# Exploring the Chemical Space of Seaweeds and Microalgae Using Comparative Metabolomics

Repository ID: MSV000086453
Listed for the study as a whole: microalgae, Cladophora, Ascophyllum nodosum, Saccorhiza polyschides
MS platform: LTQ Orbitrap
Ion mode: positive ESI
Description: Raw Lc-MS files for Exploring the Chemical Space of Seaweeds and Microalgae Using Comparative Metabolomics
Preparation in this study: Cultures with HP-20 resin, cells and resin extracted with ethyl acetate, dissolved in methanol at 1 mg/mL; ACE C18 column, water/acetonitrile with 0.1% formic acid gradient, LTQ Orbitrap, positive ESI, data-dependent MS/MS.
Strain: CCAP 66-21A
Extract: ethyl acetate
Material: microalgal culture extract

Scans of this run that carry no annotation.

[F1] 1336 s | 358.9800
+++ (over 50%): [229.9722]
++ (10 to 50%): [116.0526,283.0351,152.0127,273.8183]
+ (up to 10%): [252.9881,207.0910,206.0474,195.0872,230.9765]

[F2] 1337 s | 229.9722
+++ (over 50%): [229.9723]
++ (10 to 50%): [206.0454,116.0525,89.8771,83.0491,202.2229]
+ (up to 10%): [161.9605,206.1309,199.9507,205.9605,152.8483,227.9375,100.8991,212.8595,57.0592,174.9943]

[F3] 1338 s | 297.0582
+++ (over 50%): [279.2308]
++ (10 to 50%): [116.0526,223.9684,261.2203,233.2257,88.0214,273.8185]
+ (up to 10%): [206.0489,278.2192,243.2095,279.1585,195.0874]

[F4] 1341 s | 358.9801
+++ (over 50%): [229.9723]
++ (10 to 50%): [116.0526,283.0349,152.0127,273.8183]
+ (up to 10%): [206.0465,207.0910,252.9879,205.0757,195.0871]

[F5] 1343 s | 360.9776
+++ (over 50%): [231.9701]
++ (10 to 50%): [229.9720,116.0526,273.8181,206.0433,285.0330,154.0110,195.0872]
+ (up to 10%): [152.0126,195.1373,209.0896,254.9855,230.9762,89.8756,283.0351,202.2202,205.9581,207.0914,195.1009,284.0791,252.9901]

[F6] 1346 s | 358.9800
+++ (over 50%): [229.9723]
++ (10 to 50%): [116.0527,283.0351,152.0128,273.8188]
+ (up to 10%): [206.0394,252.9881,207.0909,195.1375,230.9761,195.0872]

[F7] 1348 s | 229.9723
+++ (over 50%): [229.9723]
++ (10 to 50%): [206.0431,116.0526,202.2214]
+ (up to 10%): [206.1289,83.0490,205.9580,199.9470,79.1072,130.8552,135.8462,68.9951,206.0878,91.8961,127.0294,209.8722,63.9929,225.8095,209.8801,63.0422,101.8709,89.9193]

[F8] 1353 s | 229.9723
+++ (over 50%): [229.9722,206.0418]
++ (10 to 50%): [116.0525,83.0490,89.8775,202.2243,199.9501]
+ (up to 10%): [213.8371,205.9552,161.9549,222.2054,196.7699,56.9539,216.8525,195.8283,137.8903,175.1059,89.8922,117.1498,93.8896,161.9594,56.9582]

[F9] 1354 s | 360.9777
+++ (over 50%): [231.9703]
++ (10 to 50%): [116.0527,229.9725,285.0327,206.0432,154.0107,230.9762,195.1373,195.0871]
+ (up to 10%): [209.0897,254.9856,152.0125,273.8183,195.1009,89.8782,199.9524,284.0781,284.0383,202.2255,206.1284,205.9581]

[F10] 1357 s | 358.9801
+++ (over 50%): [229.9724]
++ (10 to 50%): [116.0526,283.0352,273.8203,152.0128,206.0465]
+ (up to 10%): [207.0912,252.9884,195.0871,195.1372]

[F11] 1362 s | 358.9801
+++ (over 50%): [229.9724]
++ (10 to 50%): [116.0527,283.0352,206.0430]
+ (up to 10%): [152.0127,252.9880,207.0908,195.1376,195.0872,230.9772]

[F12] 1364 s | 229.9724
+++ (over 50%): [229.9725,206.0407]
++ (10 to 50%): [116.0526,83.0490,89.8773,205.9548,202.2236]
+ (up to 10%): [206.1257,163.9874,179.0762,63.0565,216.2553,199.9739,72.9271,198.0059,164.0167,50.0637,75.9249,58.9450,133.8645,154.1795,153.0710]
